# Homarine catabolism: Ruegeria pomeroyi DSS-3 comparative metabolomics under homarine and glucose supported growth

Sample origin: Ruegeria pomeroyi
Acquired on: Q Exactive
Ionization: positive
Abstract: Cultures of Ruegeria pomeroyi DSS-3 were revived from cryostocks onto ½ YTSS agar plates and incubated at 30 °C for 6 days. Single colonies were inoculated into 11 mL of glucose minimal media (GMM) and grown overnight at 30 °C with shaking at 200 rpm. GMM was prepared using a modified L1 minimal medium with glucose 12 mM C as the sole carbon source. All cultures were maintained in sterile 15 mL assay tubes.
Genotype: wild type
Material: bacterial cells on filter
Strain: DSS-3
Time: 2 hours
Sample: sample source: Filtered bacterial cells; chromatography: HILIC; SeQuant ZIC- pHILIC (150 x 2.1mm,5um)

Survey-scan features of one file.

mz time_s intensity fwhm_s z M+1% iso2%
60.0673 1410 2.8e4 6 - - -
107.0607 1410 1.8e4 13 - - -
127.0501 1410 1.7e4 4 - - -
278.9949 1410 1.6e4 42 - - -
453.9028 1411 3.3e4 64 - - -
122.9700 1411 1.7e4 58 - - -
126.0663 1412 8.3e4 33 - - -
154.0444 1412 1.8e4 32 - - -
98.0717 1413 2.0e5 23 - - -
373.9452 1414 2.6e4 60 - - -
199.9495 1414 2.4e4 34 - - -
179.9905 1414 1.7e4 37 - - -
123.0806 1414 1.6e4 26 - - -
181.9389 1415 5.5e4 38 - - -
346.9819 1415 4.5e4 40 - - -
127.0752 1415 2.0e4 50 - - -
183.1016 1415 1.8e4 51 - - -
139.0978 1416 2.6e4 12 - - -
180.9396 1416 1.8e4 68 - - -
351.9375 1418 4.8e4 77 - - -
378.9008 1418 3.4e4 78 - - -
185.9406 1418 1.8e4 32 - - -
91.0422 1418 1.8e4 35 - - -
125.0823 1419 5.3e4 87 - - -
340.9146 1419 1.8e4 67 - - -
107.0859 1419 1.8e4 51 - - -
131.9744 1419 1.8e4 37 - - -
137.0822 1420 4.8e4 15 - - -
183.9393 1420 1.9e4 25 - - -
352.9216 1420 1.6e4 8 - - -
176.9616 1421 2.1e4 35 - - -
128.1071 1422 2.3e4 41 - - -
196.0169 1423 2.5e4 38 - - -
89.0351 1423 1.9e4 12 - - -
218.9487 1423 1.7e4 15 - - -
143.0484 1424 6.5e4 64 - - -
174.1125 1424 3.0e4 48 - - -
145.9344 1424 2.1e4 35 - - -
121.9733 1424 2.1e4 38 - - -
184.0568 1424 2.1e4 74 - - -
149.0597 1424 1.9e4 17 - - -
186.1489 1424 1.6e4 12 - - -
112.0873 1425 8.1e4 27 - - -
61.0422 1425 6.7e4 37 - - -
221.0170 1425 4.7e4 91 - - -
236.9947 1425 1.7e4 36 - - -
126.1027 1426 1.4e5 17 - - -
115.0757 1426 2.1e4 16 - - -
487.8902 1426 1.9e4 48 - - -
175.9811 1426 1.7e4 15 - - -
200.0341 1427 2.2e4 36 - - -
144.1020 1427 1.9e4 76 - - -
158.1176 1427 1.9e4 34 - - -
275.9278 1428 2.1e4 36 - - -
157.0972 1428 1.7e4 11 - - -
119.0398 1429 1.5e5 111 - - -
257.9677 1429 2.7e4 95 - - -
452.8808 1430 2.7e4 11 - - -
171.1379 1430 1.7e4 14 - - -
179.0353 1431 3.4e4 37 - - -
158.0811 1431 1.7e4 27 - - -
142.0039 1433 2.1e4 15 - - -
141.1023 1433 2.0e4 30 - - -
219.9888 1433 1.7e4 10 - - -
139.0503 1433 1.7e4 28 - - -
152.1282 1434 2.6e4 9 - - -
117.1138 1434 2.1e4 11 - - -
144.1384 1434 1.6e4 6 - - -
97.0765 1435 1.6e5 32 - - -
100.0762 1435 1.5e5 146 - - -
99.5316 1435 3.3e4 8 - - -
274.9439 1435 3.1e4 75 - - -
201.9727 1435 2.2e4 73 - - -
90.5264 1435 2.1e4 24 - - -
208.0394 1435 1.7e4 9 - - -
123.0555 1436 1.1e5 63 - - -
109.0652 1436 2.0e4 37 - - -
142.0863 1436 1.8e4 32 - - -
91.0507 1437 2.2e5 20 - - -
141.1135 1437 4.4e4 58 - - -
164.0819 1437 2.2e4 11 - - -
138.9689 1437 4.3e4 34 - - -
199.0060 1437 2.7e4 33 - - -
123.0073 1437 2.7e4 49 - - -
143.1067 1437 2.2e4 34 - - -
213.0774 1437 1.7e4 10 - - -
238.0351 1437 1.7e4 7 - - -
143.0484 1438 7.6e4 15 - - -
150.0914 1438 2.7e4 23 - - -
173.0810 1438 2.2e4 40 - - -
437.9251 1438 2.0e4 68 - - -
260.9975 1438 1.7e4 10 - - -
98.9952 1439 2.9e4 118 - - -
60.0674 1439 2.8e4 35 - - -
303.9027 1439 1.8e4 15 - - -
151.1117 1439 1.7e4 7 - - -
244.1908 1440 2.6e4 78 - - -
135.0666 1440 1.6e4 10 - - -
199.0414 1441 2.4e4 19 - - -
237.9935 1441 2.0e4 8 - - -
198.9056 1441 1.9e4 6 - - -
163.0753 1441 1.9e4 18 - - -
172.9584 1441 1.8e4 44 - - -
139.1118 1441 1.6e4 17 - - -
239.0274 1442 2.2e4 63 - - -
155.9942 1442 2.0e4 42 - - -
281.9209 1442 2.0e4 40 - - -
126.0551 1442 2.0e4 9 - - -
146.0812 1442 1.9e4 42 - - -
171.0877 1442 1.8e4 8 - - -
117.1025 1443 1.6e5 11 - - -
107.0859 1445 2.5e4 9 - - -
103.0507 1446 8.6e4 30 - - -
226.7440 1446 1.9e4 27 - - -
171.9594 1447 8.0e4 129 - - -
174.0010 1447 4.5e4 82 - - -
99.0670 1447 1.8e4 6 - - -
197.1538 1447 1.8e4 12 - - -
92.0712 1447 1.7e4 8 - - -
152.1183 1447 1.7e4 5 - - -
151.0353 1448 7.7e4 70 - - -
198.0011 1448 7.2e4 134 - - -
284.9880 1448 2.2e4 60 - - -
201.9726 1448 1.9e4 15 - - -
97.0081 1448 1.8e4 18 - - -
302.8687 1448 1.8e4 10 - - -
112.9316 1448 1.8e4 8 - - -
328.9779 1448 1.7e4 10 - - -
315.9706 1448 1.7e4 26 - - -
230.0646 1448 1.6e4 8 - - -
96.9578 1449 1.4e5 129 - - -
82.0270 1449 2.3e4 36 - - -
219.9890 1449 2.0e4 6 - - -
232.1137 1449 1.8e4 19 - - -
131.0452 1449 1.7e4 15 - - -
124.0041 1450 2.4e4 42 - - -
222.1126 1450 1.9e4 22 - - -
158.0812 1450 1.8e4 20 - - -
127.0867 1451 9.7e4 25 - - -
111.0808 1451 3.5e4 25 - - -
135.1017 1451 2.6e4 33 - - -
176.9616 1451 2.0e4 8 - - -
142.0863 1451 1.9e4 14 - - -
125.0381 1452 1.6e5 14 - - -
128.0820 1452 1.3e5 21 - - -
167.0129 1452 7.7e4 128 - - -
114.1029 1452 2.5e4 18 - - -
77.0394 1453 3.9e4 34 - - -
127.0753 1453 2.8e4 13 - - -
157.1224 1453 2.8e4 8 - - -
183.0877 1453 2.2e4 5 - - -
128.0194 1453 2.0e4 15 - - -
108.0579 1453 2.0e4 84 - - -
132.1020 1453 1.8e4 25 - - -
135.0666 1453 1.8e4 14 - - -
82.0144 1453 8.2e4 111 - - -
97.0652 1453 2.9e4 11 - - -
277.0980 1453 2.9e4 26 - - -
128.0456 1453 2.8e4 26 - - -
304.2481 1453 2.6e4 42 - - -
195.0878 1453 2.3e4 11 - - -
150.0914 1453 2.1e4 24 - - -
403.9380 1453 1.6e4 5 - - -
173.9925 1454 5.6e4 55 - - -
344.9554 1454 2.4e4 57 - - -
204.1238 1454 2.1e4 9 - - -
198.1489 1454 1.8e4 20 - - -
152.1282 1454 1.7e4 13 - - -
161.0592 1454 1.6e4 5 - - -
82.5377 1455 3.1e4 32 - - -
185.1174 1455 2.4e4 45 - - -
256.1655 1455 2.2e4 7 - - -
250.9942 1455 1.8e4 12 - - -
226.7418 1456 2.5e4 22 - - -
150.0663 1456 2.1e4 45 - - -
247.9833 1456 1.9e4 13 - - -
77.0393 1457 3.4e4 7 - - -
213.0773 1457 2.2e4 12 - - -
173.0809 1457 1.9e4 5 - - -
124.0414 1458 1.4e5 34 - - -
61.0494 1458 2.5e4 31 - - -
182.0925 1458 2.3e4 6 - - -
148.0869 1458 2.2e4 28 - - -
188.1281 1458 2.1e4 34 - - -
95.0401 1458 1.7e4 20 - - -
233.9676 1459 4.0e4 102 - - -
111.0809 1459 3.6e4 7 - - -
239.9643 1459 3.3e4 74 - - -
216.0115 1459 2.7e4 73 - - -
164.0820 1459 2.3e4 28 - - -
186.1489 1459 1.9e4 8 - - -
185.1536 1459 1.8e4 19 - - -
437.9251 1459 1.7e4 8 - - -
172.0969 1459 1.7e4 15 - - -
137.0822 1460 1.5e5 29 - - -
136.9498 1460 7.3e4 26 - - -
234.1336 1460 2.7e4 17 - - -
139.0503 1460 2.3e4 35 - - -
302.8686 1460 2.2e4 12 - - -
143.0928 1461 2.3e4 15 - - -
161.9989 1461 2.1e4 21 - - -
171.1380 1461 2.1e4 10 - - -
123.0748 1461 1.9e4 28 - - -
130.0976 1462 2.0e5 26 - - -
130.9330 1462 6.9e4 93 - - -
141.0910 1462 4.2e4 6 - - -
145.9344 1462 2.5e4 32 - - -
104.9082 1462 2.4e4 56 - - -
143.0442 1462 2.0e4 11 - - -
219.9295 1462 1.8e4 12 - - -
123.9889 1462 1.7e4 9 - - -
111.0688 1462 1.6e4 10 - - -
125.0380 1463 1.4e5 8 - - -
174.1125 1463 3.3e4 24 - - -
142.0545 1463 2.9e4 28 - - -
134.0714 1463 1.8e4 9 - - -
313.0003 1463 1.6e4 7 - - -
100.0248 1464 1.8e5 86 - - -
77.0393 1464 3.3e4 7 - - -
140.1183 1464 2.9e4 16 - - -
240.9983 1464 2.5e4 38 - - -
96.0241 1464 2.4e4 19 - - -
187.9780 1464 2.3e4 9 - - -
123.0919 1464 2.2e4 15 - - -
215.9735 1464 2.2e4 25 - - -
142.9963 1464 2.1e4 16 - - -
148.9436 1464 1.9e4 7 - - -
104.0841 1464 1.6e4 5 - - -
61.0509 1465 2.8e4 47 - - -
121.0762 1465 2.4e4 10 - - -
300.9657 1465 2.0e4 17 - - -
92.0374 1465 2.0e4 7 - - -
157.1225 1465 1.8e4 4 - - -
137.0502 1465 9.2e4 103 - - -
142.0038 1465 2.8e4 26 - - -
256.9760 1465 2.2e4 14 - - -
84.0120 1465 1.9e4 16 - - -
70.0407 1465 1.9e4 5 - - -
101.0256 1466 3.3e4 51 - - -
108.0448 1466 2.9e4 32 - - -
199.1694 1466 2.2e4 28 - - -
123.9433 1466 1.9e4 17 - - -
120.0327 1466 1.9e4 9 - - -
240.1426 1467 2.7e4 36 - - -
144.0656 1467 2.6e4 47 - - -
142.0863 1467 2.0e4 18 - - -
218.9488 1467 1.7e4 16 - - -
124.0416 1468 1.1e5 13 - - -
181.0478 1468 5.3e4 55 - - -
419.9152 1468 2.9e4 22 - - -
89.0796 1468 2.7e4 25 - - -
135.1017 1468 2.4e4 14 - - -
161.0921 1468 2.1e4 15 - - -
185.0234 1469 3.8e4 42 - - -
120.0559 1469 2.5e4 47 - - -
100.0591 1469 2.3e4 52 - - -
150.0664 1469 2.1e4 7 - - -
123.0667 1469 1.7e4 12 - - -
204.1237 1469 1.6e4 6 - - -
101.9847 1470 3.1e4 24 - - -
199.9495 1470 2.4e4 19 - - -
280.9836 1470 2.3e4 16 - - -
219.9707 1470 2.1e4 7 - - -
195.0877 1471 2.3e4 25 - - -
176.1394 1471 2.3e4 13 - - -
112.1124 1471 1.8e4 6 - - -
128.0820 1472 2.0e5 41 - - -
102.0554 1472 1.3e5 52 - - -
144.1132 1472 8.7e4 22 - - -
102.0747 1472 8.0e4 33 - - -
142.0612 1472 6.2e4 35 - - -
107.0608 1472 2.8e4 26 - - -
102.0135 1472 2.8e4 56 - - -
159.0077 1472 2.8e4 44 - - -
148.9436 1472 2.7e4 14 - - -
171.0877 1472 2.6e4 22 - - -
113.0349 1472 2.2e4 35 - - -
173.0009 1472 2.2e4 30 - - -
123.0074 1472 2.1e4 8 - - -
199.1191 1472 2.0e4 9 - - -
129.0912 1472 1.9e4 5 - - -
158.1289 1472 1.9e4 20 - - -
111.0395 1473 8.0e4 27 - - -
226.7419 1473 2.5e4 13 - - -
256.1657 1473 2.1e4 17 - - -
185.1173 1473 2.1e4 22 - - -
236.1129 1473 2.0e4 5 - - -
102.0683 1473 1.9e4 18 - - -
188.9416 1473 1.9e4 6 - - -
185.1398 1473 1.7e4 9 - - -
216.0960 1474 6.2e4 7 - - -
132.9660 1474 3.2e4 42 - - -
113.0906 1474 1.9e4 9 - - -
97.0652 1475 3.4e4 7 - - -
98.0799 1475 2.8e4 36 - - -
220.9253 1475 2.5e4 11 - - -
91.0422 1475 2.4e4 60 - - -
99.0677 1475 2.1e4 26 - - -
82.0270 1475 2.6e4 23 - - -
373.9453 1475 2.3e4 12 - - -
139.1118 1475 2.1e4 6 - - -
165.0708 1476 3.7e4 20 - - -
150.0267 1476 3.2e4 17 - - -
82.5377 1476 2.3e4 22 - - -
104.0840 1476 2.3e4 16 - - -
176.0923 1476 1.9e4 5 - - -
161.0502 1477 2.2e5 127 - - -
136.9498 1477 8.3e4 28 - - -
184.0752 1477 4.0e4 33 - - -
115.0950 1477 3.4e4 55 - - -
252.1441 1477 2.7e4 24 - - -
158.0812 1477 2.4e4 7 - - -
151.0714 1477 2.3e4 8 - - -
201.9727 1477 1.6e4 4 - - -
230.0847 1478 3.2e4 48 - - -
132.1020 1478 2.9e4 34 - - -
143.1009 1478 2.2e4 20 - - -
162.0872 1478 2.1e4 8 - - -
149.0598 1478 2.0e4 7 - - -
218.9489 1478 1.8e4 13 - - -
96.0813 1478 1.7e4 11 - - -
155.9943 1479 2.6e4 25 - - -
89.0796 1479 2.5e4 9 - - -
89.0351 1479 2.3e4 30 - - -
274.9942 1479 2.2e4 19 - - -
120.0446 1479 2.0e4 6 - - -
175.0390 1480 4.3e4 41 - - -
140.0170 1480 2.6e4 32 - - -
157.1223 1480 1.9e4 16 - - -
174.1238 1480 1.7e4 6 - - -
140.9973 1481 3.7e4 42 - - -
204.1237 1481 2.8e4 20 - - -
137.0710 1481 2.2e4 17 - - -
162.9291 1482 1.9e5 150 - - -
124.0415 1482 1.0e5 9 - - -
195.0654 1482 3.9e4 21 - - -
109.0652 1482 2.9e4 13 - - -
112.0397 1482 2.1e4 6 - - -
150.1278 1482 1.9e4 6 - - -
118.0352 1483 9.1e4 47 - - -
102.1282 1483 2.0e4 7 - - -
123.0072 1483 1.8e4 5 - - -
125.9864 1484 4.7e4 58 - - -
226.7391 1484 2.9e4 19 - - -
211.9520 1485 4.1e4 28 - - -
311.9450 1485 2.8e4 11 - - -
199.0414 1485 2.2e4 11 - - -
225.2072 1485 2.1e4 11 - - -
125.0380 1486 1.3e5 19 - - -
252.0455 1486 4.3e4 105 - - -
302.8686 1486 2.6e4 10 - - -
226.9364 1486 2.5e4 29 - - -
346.9818 1486 2.4e4 17 - - -
140.9715 1486 2.3e4 61 - - -
86.0726 1486 2.2e4 9 - - -
462.1458 1486 1.6e4 6 - - -
120.0238 1487 1.5e5 88 - - -
178.9030 1487 3.4e4 139 - - -
240.9982 1487 3.0e4 12 - - -
296.9260 1487 2.6e4 42 - - -
123.0807 1487 2.6e4 8 - - -
131.0453 1487 1.7e4 7 - - -
143.0483 1488 6.6e4 6 - - -
220.9196 1488 5.8e4 92 - - -
127.0754 1488 3.4e4 34 - - -
97.0652 1488 2.8e4 11 - - -
184.0567 1488 2.7e4 22 - - -
139.0503 1488 2.4e4 12 - - -
97.0081 1488 2.1e4 18 - - -
142.0545 1488 2.1e4 11 - - -
155.9819 1488 8.1e4 119 - - -
113.0461 1488 6.3e4 19 - - -
143.9968 1488 3.8e4 37 - - -
138.0342 1489 5.7e4 59 - - -
99.5316 1489 3.4e4 29 - - -
122.0450 1489 3.2e4 28 - - -
173.0008 1489 2.6e4 6 - - -
115.0757 1489 2.5e4 59 - - -
181.0308 1489 2.2e4 8 - - -
161.0591 1489 1.7e4 7 - - -
179.0606 1490 9.0e4 66 - - -
179.0103 1490 5.5e4 10 - - -
138.0914 1490 4.4e4 24 - - -
183.0781 1490 4.1e4 11 - - -
200.0881 1490 4.0e4 18 - - -
82.0270 1490 3.3e4 15 - - -
169.1224 1490 3.1e4 53 - - -
171.1380 1490 2.5e4 14 - - -
149.0558 1490 2.5e4 10 - - -
123.0748 1490 2.4e4 25 - - -
196.1191 1490 2.3e4 6 - - -
155.9942 1490 2.0e4 10 - - -
198.0551 1491 1.3e5 73 - - -
159.0615 1491 1.0e5 56 - - -
143.0483 1491 6.5e4 4 - - -
134.0126 1491 6.4e4 49 - - -
161.9988 1491 2.8e4 17 - - -
418.8926 1491 2.6e4 8 - - -
142.0517 1492 7.2e4 67 - - -
123.0999 1492 3.2e4 12 - - -
